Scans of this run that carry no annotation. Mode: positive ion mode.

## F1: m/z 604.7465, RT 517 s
{"x": [117.0961,389.2566,505.3423,447.2948,177.1165,175.1371,133.0898,433.2631,553.3215,437.2394,563.3798,495.2781,157.1274,520.3258,87.0497,89.0627,99.0850,233.1787,371.2434,313.2019,601.3898,491.3037,331.2156,186.1301,131.0753,339.2210,369.3565,415.2561],
 "rel": [100,69,67,63,52,47,42,40,37,37,37,37,32,31,30,28,28,27,27,27,26,25,23,23,22,22,22,20]}

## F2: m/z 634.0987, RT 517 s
{"x": [447.2927,389.2537,117.0962,331.2117,621.4217,175.1365,563.3793,505.3352,115.0806,313.2022,631.4046,631.0692,157.1238,233.1810,429.2875,630.7314,371.2442,99.0851,583.3270,461.2721,506.3409,564.3853,622.4221,631.7080,632.3942,390.2501,630.3947,503.3174],
 "rel": [100,95,94,57,55,54,52,51,43,43,36,35,34,33,31,31,30,26,26,25,24,23,22,21,19,18,17,17]}

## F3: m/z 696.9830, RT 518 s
{"x": [117.0959,175.1375,670.4598,157.1267,447.2600,505.2992,447.2921,115.0810,389.2186,233.1776,186.1291,505.3312,389.2543,563.3405,621.3782,670.9611,117.0596,693.4691,679.4254,313.2010,99.0855,133.0914,671.4575,87.0495,371.2425,175.1000,506.3048,331.2038],
 "rel": [100,63,42,37,33,31,30,30,30,29,29,29,29,28,28,27,26,25,24,21,21,20,19,19,19,19,19,18]}

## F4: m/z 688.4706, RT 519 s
{"x": [117.0966,685.1102,685.4557,175.1369,684.7800,679.4272,447.2581,233.1783,621.3779,505.2991,389.2166,563.3460,115.0804,117.0603,157.1278,87.0510,133.0900,99.0860,669.7744,684.9530,622.3858,313.2028,685.9606,448.2660,331.1742,157.1058,186.1130,686.4649],
 "rel": [100,84,81,79,68,56,53,42,42,41,39,38,31,31,28,27,24,24,23,23,21,21,21,20,20,19,19,19]}

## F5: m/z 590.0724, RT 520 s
{"x": [389.2557,117.0967,447.2900,567.3393,505.3398,393.2155,175.1376,331.2124,233.1772,509.2984,440.2694,133.0919,313.2058,255.1583,563.3756,448.2956,588.3779,115.0816,371.2440,382.2284,177.1161,411.2512,587.5528,451.2551,291.2202],
 "rel": [100,99,81,64,59,58,58,49,39,39,38,38,38,37,37,36,31,29,27,26,25,24,24,24,23]}

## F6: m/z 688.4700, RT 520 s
{"x": [117.0958,685.4520,685.1110,563.3444,684.7838,175.1385,233.1775,621.3861,679.4296,115.0817,157.1243,117.0595,447.2616,99.0854,447.2941,389.2533,505.2950,684.4456,389.2144,564.3502,685.9619,680.4430,429.2826,549.3676,87.0508,177.1180,175.1016,186.1261],
 "rel": [100,68,56,48,47,33,33,31,31,30,27,27,26,24,22,21,20,19,19,18,18,17,15,15,14,13,13,13]}

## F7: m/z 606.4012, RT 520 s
{"x": [606.3970,117.0968,175.1374,447.2941,505.3386,389.2564,133.0905,604.4135,603.4167,491.3037,549.3484,553.3247,371.2482,99.0868,563.3735,433.2692,313.1991,437.2375,346.1996,331.2144,233.1798,429.2888,188.1084,462.2879,549.8475,89.0633,157.1075,578.8745],
 "rel": [100,19,15,13,11,10,10,10,10,8,7,7,7,7,7,6,6,6,6,6,6,5,5,5,5,5,5,5]}

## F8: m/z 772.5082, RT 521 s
{"x": [772.5085,117.0963,175.1381,709.4360,447.2953,233.1786,389.2537,767.4745,535.3111,593.3522,505.3375,651.3951,157.1274,157.1090,477.2723,186.1283,99.0859,103.0458,419.2278,205.1114,115.0802,768.4818,331.2152,172.0970,313.2007,147.0699,215.1477,710.4423],
 "rel": [100,7,6,4,4,4,4,3,3,3,3,3,3,3,3,3,3,3,2,2,2,2,2,2,2,1,1,1]}

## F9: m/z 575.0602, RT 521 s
{"x": [389.2528,447.2922,117.0964,505.3352,331.2111,175.1366,313.1992,157.1262,573.3661,465.2639,563.3780,133.0918,349.1850,523.3065,103.0439,371.2448,418.2519,572.0256,572.3721,351.2250,177.1165,108.0891,59.0572,476.3011,89.0664,463.2752],
 "rel": [100,98,78,67,55,40,37,34,31,31,28,27,26,25,25,23,22,21,20,18,17,16,15,15,15,14]}

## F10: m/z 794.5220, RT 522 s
{"x": [794.5215,117.0961,175.1369,389.2542,695.4203,753.4643,637.3751,233.1798,447.2939,157.1085,157.1270,186.1281,579.3383,505.3366,103.0450,791.8480,405.2139,563.3744,792.1776,521.2934,463.2525,347.1718,215.1497,115.0805,621.4188,81.0383,313.2005,99.0848],
 "rel": [100,6,6,4,4,4,4,4,4,3,3,3,3,3,3,3,2,2,2,2,2,2,2,2,2,2,2,1]}

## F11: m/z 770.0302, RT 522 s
{"x": [117.0963,175.1363,233.1787,157.1246,186.1278,447.2967,103.0448,389.2523,651.3953,313.2021,709.4330,767.4814,99.0851,419.2280,115.0816,593.3563,477.2712,535.3113,87.0501,766.5091,331.2161,563.3748,361.1824,505.3397,108.0901,215.1499,768.4878,255.1600],
 "rel": [100,94,65,61,58,58,53,47,44,43,40,40,36,36,34,34,32,32,32,31,31,31,30,27,26,26,24,22]}

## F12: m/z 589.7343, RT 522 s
{"x": [586.3787,389.2540,117.0960,447.2978,505.3336,586.7154,175.1377,567.3373,469.2963,451.2572,99.0863,448.2986,563.3824,115.0814,393.2118,89.0668,255.1594,587.0443,371.2513,394.2175,313.1979,587.5369,509.2991,133.0923,487.3280,314.2016,469.7846,503.3226],
 "rel": [100,87,77,76,56,55,49,43,37,36,33,32,31,27,26,24,23,23,21,21,20,20,20,19,19,19,18,18]}

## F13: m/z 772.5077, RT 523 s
{"x": [772.5084,117.0966,175.1375,186.1299,157.1086,389.2520,651.3919,767.4753,447.2944,709.4397,157.1260,419.2295,103.0441,477.2701,535.3111,233.1799,593.3524,505.3344,99.0848,361.1849,313.2021,563.3778,621.4197,87.0491,147.0695,115.0819,710.4373,331.2105],
 "rel": [100,7,5,4,4,4,4,4,3,3,3,3,3,3,3,3,3,3,2,2,2,2,2,2,2,2,2,1]}

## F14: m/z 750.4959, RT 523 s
{"x": [750.4945,117.0963,747.4830,747.8204,186.1285,175.1377,748.1537,389.2539,723.4478,447.2939,157.1087,665.4122,433.2408,607.3681,549.3248,233.1762,375.2017,748.4880,491.2849,505.3428,103.0443,157.1267,563.3759,179.1007,331.2115,115.0815,108.0909,313.2002],
 "rel": [100,6,6,5,4,4,4,3,3,3,3,3,3,3,3,3,3,3,2,2,2,2,2,2,2,2,2,2]}

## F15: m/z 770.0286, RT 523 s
{"x": [117.0964,175.1372,233.1796,389.2551,447.2957,157.1267,505.3312,361.1876,767.4738,651.3931,766.5197,157.1079,593.3505,709.4299,115.0804,419.2267,186.1272,477.2683,147.0694,535.3099,99.0870,103.0432,87.0500,563.3792,331.2126,215.1499,768.4812,313.1999],
 "rel": [100,99,58,51,48,45,43,43,42,40,36,36,36,34,33,33,31,31,30,29,27,26,26,23,22,22,21,19]}

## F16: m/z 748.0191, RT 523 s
{"x": [117.0962,175.1366,745.1819,744.8444,745.5164,233.1785,389.2520,157.1268,607.3679,491.2826,447.2937,723.4486,186.1283,433.2425,99.0845,665.4075,157.1108,115.0813,103.0448,745.8515,549.3243,375.2023,505.3367,87.0505,313.2011,161.0855,133.0929,563.3707],
 "rel": [100,85,83,67,67,61,53,53,46,45,43,40,36,36,35,35,32,32,31,30,30,29,26,22,21,20,19,18]}

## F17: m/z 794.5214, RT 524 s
{"x": [794.5214,175.1380,117.0956,115.0813,389.2537,157.1083,233.1790,695.4194,447.2940,579.3339,753.4635,99.0858,103.0463,157.1252,186.1283,637.3828,505.3357,87.0494,521.2938,405.2085,463.2477,563.3836,621.4164,331.2135,347.1711,291.2197,754.4685,313.1983],
 "rel": [100,9,9,5,5,4,4,4,4,4,4,3,3,3,3,3,3,3,3,2,2,2,2,2,2,2,2,2]}

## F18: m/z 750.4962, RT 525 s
{"x": [750.4949,747.8215,117.0967,747.4883,748.1549,175.1374,389.2523,447.2967,723.4500,433.2447,665.4114,607.3678,157.1083,748.4884,505.3367,491.2831,549.3242,103.0442,233.1789,186.1282,313.2016,157.1285,563.3774,375.2002,99.0860,331.2139,724.4548,666.4128],
 "rel": [100,7,6,6,5,4,4,4,3,3,3,3,3,3,3,3,3,3,2,2,2,2,2,2,2,2,2,2]}

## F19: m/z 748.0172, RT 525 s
{"x": [117.0964,745.1812,744.8488,175.1376,745.5123,157.1282,447.2929,186.1276,233.1790,433.2417,389.2565,491.2835,375.1992,549.3301,665.4077,563.3770,745.8492,115.0808,723.4474,505.3334,607.3688,103.0445,313.2012,108.0913,157.1101,99.0854,161.0860,744.5069],
 "rel": [100,86,69,67,54,52,46,45,42,37,36,35,34,33,31,30,30,30,29,28,28,26,24,24,23,20,19,19]}

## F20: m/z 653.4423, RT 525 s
{"x": [117.0962,175.1376,133.0908,389.2530,447.2945,505.3329,563.3774,115.0810,621.4254,177.1162,641.3624,99.0865,313.1986,477.2863,233.1788,583.3366,429.2894,593.3802,651.4190,89.0670,157.1098,535.3504,157.1269,166.0959,331.2121,525.2870,506.3452,371.2465],
 "rel": [100,85,77,75,62,56,54,48,39,34,33,33,28,28,27,26,26,26,25,24,24,24,24,24,23,23,22,22]}

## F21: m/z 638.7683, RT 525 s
{"x": [175.1375,389.2517,447.2980,117.0961,133.0898,505.3371,563.3787,177.1175,621.4155,331.2133,233.1792,89.0657,481.2663,255.1647,597.3425,636.1694,87.0489,636.3956,115.0816,313.2029,144.0847,542.3354,157.1242,571.3571,491.3183,446.2773],
 "rel": [100,76,73,71,64,61,45,44,43,42,41,41,29,29,28,28,26,26,25,25,24,23,23,23,19,19]}

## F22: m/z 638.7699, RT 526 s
{"x": [117.0967,447.2983,505.3367,389.2554,133.0918,563.3760,175.1379,87.0503,331.2122,233.1774,371.2414,597.3467,621.4232,99.0859,144.0818,313.2018,89.0653,481.2583,539.3098,397.2318,103.0455,619.4102,484.2918,635.7565,636.4114,564.3845,426.2566,636.1661],
 "rel": [100,96,94,84,79,75,71,71,60,57,48,47,43,38,37,34,34,33,33,33,32,29,29,28,27,27,27,27]}

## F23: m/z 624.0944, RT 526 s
{"x": [117.0970,622.0327,447.2919,133.0917,389.2542,621.4102,505.3395,175.1360,177.1168,115.0791,611.3658,563.3821,621.0674,620.7253,313.2029,89.0665,99.0880,579.3713,437.2455,506.3382,87.0501,144.0839,157.1249,421.2425,331.2180,553.3250,371.2409,433.2834],
 "rel": [100,98,77,58,55,51,41,39,35,34,34,32,30,30,29,28,27,25,24,24,23,23,20,20,20,19,19,19]}

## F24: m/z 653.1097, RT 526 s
{"x": [117.0953,175.1383,447.2948,649.7534,650.0868,389.2559,115.0804,505.3354,233.1791,133.0912,157.1269,157.1100,650.4103,583.3283,99.0868,621.4272,313.2003,361.2036,641.3626,331.2160,535.3337,89.0657,651.4050,563.3737,87.0508,166.0955,177.1154,506.3317],
 "rel": [100,89,62,56,56,55,53,48,41,40,39,39,36,35,31,30,28,27,26,24,24,24,23,23,22,22,22,22]}

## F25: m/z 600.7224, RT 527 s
{"x": [600.7202,117.0965,447.2949,363.1686,505.3319,389.2544,313.2018,175.1395,421.2042,115.0805,563.3864,595.3299,512.3170,133.0899,483.2891,157.1083,87.0494,157.1269,371.2420,448.3013,454.2702,541.3303,103.0457,537.2941,596.3389,396.7396,491.3202,570.8701],
 "rel": [100,15,11,11,10,9,8,7,7,6,6,6,5,5,5,5,4,4,4,4,4,4,4,4,3,3,3,3]}

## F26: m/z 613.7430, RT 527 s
{"x": [610.7331,611.0698,611.4044,611.7427,117.0965,612.0779,389.2559,447.2957,505.3356,175.1371,563.3787,331.2088,115.0811,371.2440,407.1962,610.3859,437.2423,177.1165,448.2970,233.1860,477.2939,506.3346,593.3632,157.1174,523.2784,99.0855,465.2339,581.3017],
 "rel": [100,99,70,27,13,10,8,8,6,6,6,5,5,5,5,4,4,4,4,3,3,3,3,3,3,3,3,3]}

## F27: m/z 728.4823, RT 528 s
{"x": [728.4838,117.0964,175.1381,389.2553,621.3848,679.4252,447.2943,447.2616,505.3336,563.3407,389.2204,505.3034,233.1792,157.1265,186.1270,563.3748,699.4816,313.2039,99.0867,117.0594,331.2141,703.7960,699.9875,157.1099,115.0819,564.3522,703.4453,133.0908],
 "rel": [100,6,5,5,4,4,4,4,3,3,3,3,3,2,2,2,2,2,2,2,2,2,2,1,1,1,1,1]}

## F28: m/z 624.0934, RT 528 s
{"x": [117.0963,622.0300,175.1369,389.2542,505.3328,563.3791,447.2921,621.4154,115.0799,133.0903,313.2001,553.3187,331.2111,437.2393,99.0869,233.1768,611.3619,371.2438,89.0660,520.3295,495.2787,491.3069,87.0507,157.1261,506.3428,620.7293,564.3762,462.2820],
 "rel": [100,84,78,76,63,60,53,49,39,38,36,34,33,33,33,32,32,28,27,26,25,23,21,21,21,21,18,17]}

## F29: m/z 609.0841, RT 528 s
{"x": [117.0967,505.3361,175.1374,447.2929,133.0902,389.2530,606.0607,89.0651,606.3932,393.2123,313.2002,115.0802,563.3708,166.0959,233.1797,157.1263,407.1894,87.0499,567.3300,411.2518,118.0991,579.3762,593.3885,451.2557,101.1023,371.2404,477.3024],
 "rel": [100,64,63,62,56,54,51,50,45,39,37,35,33,29,29,27,27,26,26,26,24,23,21,21,20,20,20]}

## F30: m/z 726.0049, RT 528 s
{"x": [117.0963,175.1377,447.2941,233.1781,157.1092,389.2525,389.2197,505.3370,621.3860,505.3000,679.4267,157.1259,117.0593,447.2588,699.4803,99.0860,563.3636,87.0512,313.2018,722.4922,723.4625,331.2115,81.0378,115.0803,186.1287,722.7953,680.4273,699.9799],
 "rel": [100,71,54,50,49,48,47,44,37,35,35,34,34,34,33,33,30,28,26,26,25,24,24,24,23,22,21,20]}

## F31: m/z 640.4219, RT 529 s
{"x": [640.4225,117.0966,447.2950,175.1378,389.2533,505.3369,563.3840,133.0914,115.0819,331.2133,621.4201,597.3475,637.4208,99.0866,542.3430,87.0521,313.2024,157.1291,89.0658,638.3832,637.7271,455.2759,600.3791,481.2647,371.2447,539.3060,637.6840,571.3689],
 "rel": [100,18,17,16,12,12,10,9,9,8,8,7,7,6,6,6,6,6,5,5,5,5,5,5,5,5,4,4]}

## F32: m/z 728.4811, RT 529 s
{"x": [728.4826,117.0965,175.1369,389.2544,447.2936,563.3439,505.3020,117.0604,621.3882,157.1087,447.2563,679.4251,233.1775,157.1256,699.4801,505.3300,389.2174,331.2111,313.2007,99.0856,186.1278,115.0805,371.2446,680.4282,699.9815,87.0502,186.1129,133.0911],
 "rel": [100,7,5,4,4,4,3,3,3,3,3,3,3,3,3,3,3,2,2,2,2,2,2,2,1,1,1,1]}

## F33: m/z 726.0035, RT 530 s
{"x": [117.0965,175.1380,447.2901,563.3442,621.3888,233.1781,505.3306,157.1282,389.2555,505.3062,722.4962,679.4228,115.0809,117.0594,157.1073,99.0871,699.4765,389.2156,331.2101,108.0906,87.0505,703.7953,175.1047,704.1290,313.2037,699.9796,331.1764,680.4297],
 "rel": [100,91,46,41,37,36,35,34,34,32,31,31,29,28,27,24,23,23,22,20,20,20,19,19,19,19,18,17]}

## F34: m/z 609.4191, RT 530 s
{"x": [389.2543,117.0962,505.3373,447.2950,393.2116,175.1367,133.0911,563.3810,606.0620,331.2107,567.3353,313.2050,233.1768,411.2500,371.2430,99.0863,115.0801,448.2970,451.2580,606.3920,564.3811,498.3151,390.2563,177.1176,509.2921,469.2925,89.0634,217.1267],
 "rel": [100,90,89,84,82,58,52,50,45,44,40,40,36,35,34,34,33,32,32,29,29,28,27,26,25,25,23,22]}

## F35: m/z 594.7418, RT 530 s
{"x": [117.0957,447.2953,389.2513,505.3298,175.1388,563.3750,581.3499,331.2084,115.0807,177.1167,87.0506,523.3118,233.1815,349.1848,133.0916,371.2424,591.3819,157.1275,99.0878,313.1955,592.3750,535.3436,407.2256,429.2832,255.1565,591.7201,448.2902],
 "rel": [100,69,67,62,59,50,40,39,38,34,34,33,30,30,28,27,23,23,22,22,22,22,22,19,18,18,17]}

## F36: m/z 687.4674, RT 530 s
{"x": [117.0962,177.1175,133.0914,175.1387,685.4626,684.4453,87.0508,115.0805,157.1278,233.1784,681.4361,349.1872,447.2970,99.0859,623.3931,89.0647,629.7451,363.1984,449.2734,291.2194,144.0837,521.3312,393.2146,463.2878,477.3012,595.3634,389.2519,437.2363],
 "rel": [100,59,57,53,43,42,36,34,34,33,31,30,29,29,26,25,25,25,25,24,24,24,23,22,22,21,21,21]}

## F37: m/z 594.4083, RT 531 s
{"x": [447.2926,505.3351,389.2516,117.0963,175.1352,407.2269,349.1857,233.1777,563.3719,133.0924,177.1174,331.2104,313.2059,581.3549,591.3792,371.2416,157.1257,448.2985,465.2702,505.8225,476.2998,99.0864,89.0654,87.0506,523.3074,186.1287,419.2629,591.8811],
 "rel": [100,92,90,77,71,47,43,42,39,38,37,35,34,33,29,28,27,27,25,25,25,23,22,22,21,21,20,20]}

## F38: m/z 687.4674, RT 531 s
{"x": [133.0916,117.0965,175.1371,177.1187,87.0497,157.1262,447.2979,233.1786,99.0876,563.3742,667.4196,684.4554,89.0668,349.1913,331.2098,313.2016,505.3273,623.3986,449.2737,629.4198,629.7607,144.0810,685.2101,630.0959,685.4518,565.3564,389.2492,477.2819],
 "rel": [100,97,96,72,53,46,41,38,37,37,36,35,35,34,30,27,27,27,27,27,26,26,26,25,25,24,23,23]}

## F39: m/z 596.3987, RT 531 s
{"x": [596.3926,117.0963,389.2515,447.2942,505.3298,175.1392,186.1300,563.3765,313.2027,99.0856,133.0907,349.1867,581.3569,115.0799,371.2438,448.2940,523.3098,476.3002,144.0808,331.2124,483.2894,89.0654,103.0444,87.0495,593.3640,407.2261,177.1209,582.3566],
 "rel": [100,15,14,13,10,8,7,7,7,6,6,6,5,5,5,4,4,4,4,4,4,4,4,4,3,3,3,3]}

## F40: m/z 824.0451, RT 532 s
{"x": [824.0446,117.0962,175.1375,389.2555,447.2943,99.0854,695.4238,233.1780,157.1277,753.4619,186.1283,505.3388,521.2922,811.5001,405.2129,637.3792,115.0809,157.1089,563.3785,103.0446,347.1723,463.2524,215.1509,579.3381,621.4193,754.4597,812.5018,87.0491],
 "rel": [100,9,8,7,5,5,5,5,4,4,4,4,4,3,3,3,3,3,3,3,3,3,3,2,2,2,2,2]}

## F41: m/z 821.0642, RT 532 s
{"x": [117.0963,175.1372,817.5529,233.1787,811.5018,447.2962,103.0439,186.1279,99.0863,157.1254,695.4213,157.1101,389.2534,115.0800,621.4176,753.4589,579.3372,817.0547,637.3774,87.0495,563.3729,679.4516,754.4662,215.1493,463.2533,505.3366,347.1704,812.5111],
 "rel": [100,94,51,51,50,49,46,46,43,43,41,41,39,33,31,30,29,29,24,24,23,22,21,21,21,20,20,19]}

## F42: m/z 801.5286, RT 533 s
{"x": [801.5294,175.1374,117.0959,389.2529,447.2930,651.3940,709.4368,505.3332,767.4764,157.1088,419.2279,186.1294,157.1256,233.1779,593.3558,477.2695,535.3091,313.2041,103.0437,331.2105,563.3766,215.1499,361.1870,172.0949,87.0499,621.4219,205.1109,710.4427],
 "rel": [100,6,6,5,4,4,3,3,3,3,3,3,3,3,3,3,3,2,2,2,2,2,2,2,2,2,1,1]}

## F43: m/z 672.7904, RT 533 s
{"x": [670.4575,670.9598,669.4438,669.9476,117.0956,175.1371,133.0903,99.0866,447.2871,89.0656,669.7662,389.2505,177.1162,670.8604,563.3754,157.1251,505.3346,233.1782,331.2113,615.0867,625.3800,405.2478,166.0943,349.1853,477.2933,115.0793,535.3364,507.3124],
 "rel": [100,74,16,14,10,7,6,6,5,5,4,4,4,4,4,3,3,3,3,3,3,3,3,3,3,3,2,2]}

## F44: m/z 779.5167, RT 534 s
{"x": [779.5159,117.0967,175.1380,447.2930,389.2531,505.3348,186.1288,723.4502,665.4109,233.1780,433.2440,607.3690,103.0453,157.1270,491.2857,563.3767,549.3257,157.1079,375.2008,99.0861,313.2003,215.1496,621.4189,724.4538,115.0800,179.1034,331.2125,371.2459],
 "rel": [100,8,7,5,5,4,4,4,4,4,3,3,3,3,3,3,3,3,3,2,2,2,2,2,2,2,2,2]}

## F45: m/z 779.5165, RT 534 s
{"x": [779.5152,117.0964,175.1376,389.2549,447.2951,186.1291,723.4504,607.3679,157.1099,491.2842,233.1783,505.3366,99.0859,665.4109,433.2433,549.3248,375.2029,563.3752,103.0435,331.2102,313.2009,621.4174,161.0853,215.1492,115.0807,679.4580,371.2415,448.2949],
 "rel": [100,7,5,5,5,4,4,3,3,3,3,3,3,3,3,3,3,3,2,2,2,2,2,2,2,2,2,1]}

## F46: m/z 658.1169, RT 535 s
{"x": [117.0963,175.1377,505.3340,447.2939,133.0906,563.3788,389.2526,115.0803,157.1265,177.1161,89.0653,99.0846,87.0501,621.4210,655.1000,233.1808,639.3980,653.4105,655.4288,305.1617,313.2041,535.3552,491.3130,463.2903,375.2364,579.3710,654.7666,449.2752],
 "rel": [100,61,50,44,41,40,39,35,35,31,31,30,28,27,26,26,25,24,22,22,22,21,21,21,21,20,20,19]}

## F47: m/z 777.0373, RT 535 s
{"x": [117.0963,175.1376,447.2938,389.2506,186.1281,157.1278,233.1794,665.4130,115.0797,505.3366,103.0439,99.0865,433.2416,607.3699,723.4546,563.3708,313.2001,491.2862,549.3234,157.1098,108.0916,679.4645,621.4188,773.5172,375.1989,87.0498,179.1011,448.2981],
 "rel": [100,77,53,50,48,46,45,41,37,36,34,34,33,32,32,30,30,29,28,25,24,21,17,16,16,16,16,16]}

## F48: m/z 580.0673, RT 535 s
{"x": [299.1429,447.2946,389.2517,505.3374,117.0965,331.2105,577.0447,133.0921,371.2385,313.2044,563.3770,233.1782,479.2818,537.3171,115.0803,157.1264,454.2840,421.2470,577.3814,175.1405,305.1595,559.3639,396.2428,503.3166,363.1997,461.2831,576.7012],
 "rel": [100,91,77,74,72,47,46,41,39,39,36,33,31,31,30,28,28,26,26,25,24,23,21,18,18,18,18]}

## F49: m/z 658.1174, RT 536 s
{"x": [117.0961,447.2963,133.0910,175.1378,233.1799,505.3351,389.2548,621.4183,563.3754,115.0805,655.3939,99.0859,144.0817,157.1282,655.0974,654.7545,89.0649,87.0507,331.2130,549.3607,448.2947,103.0449,305.1592,81.0374,371.2387,313.2005,333.1920,455.2790],
 "rel": [100,56,52,50,49,49,43,40,38,29,29,28,23,23,22,20,20,20,19,19,17,16,16,15,15,15,15,14]}

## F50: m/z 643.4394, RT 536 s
{"x": [117.0960,133.0914,175.1370,389.2495,177.1168,447.2893,640.4178,640.0823,87.0506,99.0856,157.1272,89.0654,505.3330,233.1790,491.3205,565.3589,563.3829,640.7516,579.3692,621.4192,549.3539,641.4357,435.2608,255.1589,463.2935,637.4131,313.2055,115.0799],
 "rel": [100,79,68,59,57,53,50,45,43,41,41,40,38,37,34,33,33,32,30,30,29,28,28,26,26,26,25,24]}

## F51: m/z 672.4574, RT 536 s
{"x": [670.4578,669.4424,117.0969,669.1032,505.3360,133.0901,447.2942,389.2520,669.9569,175.1383,669.7697,233.1788,563.3732,641.3737,157.1276,177.1171,89.0670,157.1082,668.7640,564.3550,477.2919,583.3342,525.2904,506.3279,115.0804,313.2020,593.3670,429.2834],
 "rel": [100,46,31,29,22,22,20,19,18,14,14,14,14,13,12,10,9,9,9,8,8,8,8,8,7,7,7,7]}

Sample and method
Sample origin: Mus musculus
MS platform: impact
Preparation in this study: Frozen fecal pellets extracted with 50% methanol; reverse-phase C18 LC-MS on a Bruker maXis Impact QTOF, ESI positive mode.
Study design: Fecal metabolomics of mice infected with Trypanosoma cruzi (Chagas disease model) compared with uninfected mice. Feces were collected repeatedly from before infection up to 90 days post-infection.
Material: feces
Time: day 17 post-infection
Treatment: Trypanosoma cruzi infection (CL+Luc)
Extract: 50% methanol
Infection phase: post
Latitude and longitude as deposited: 32.84 N, 117.26 W
Method: LC-MS C18 positive ESI, maXis Impact
Health: Chagas disease (infected)
Tags: Chagas, fecal, Trypanosoma cruzi
MassIVE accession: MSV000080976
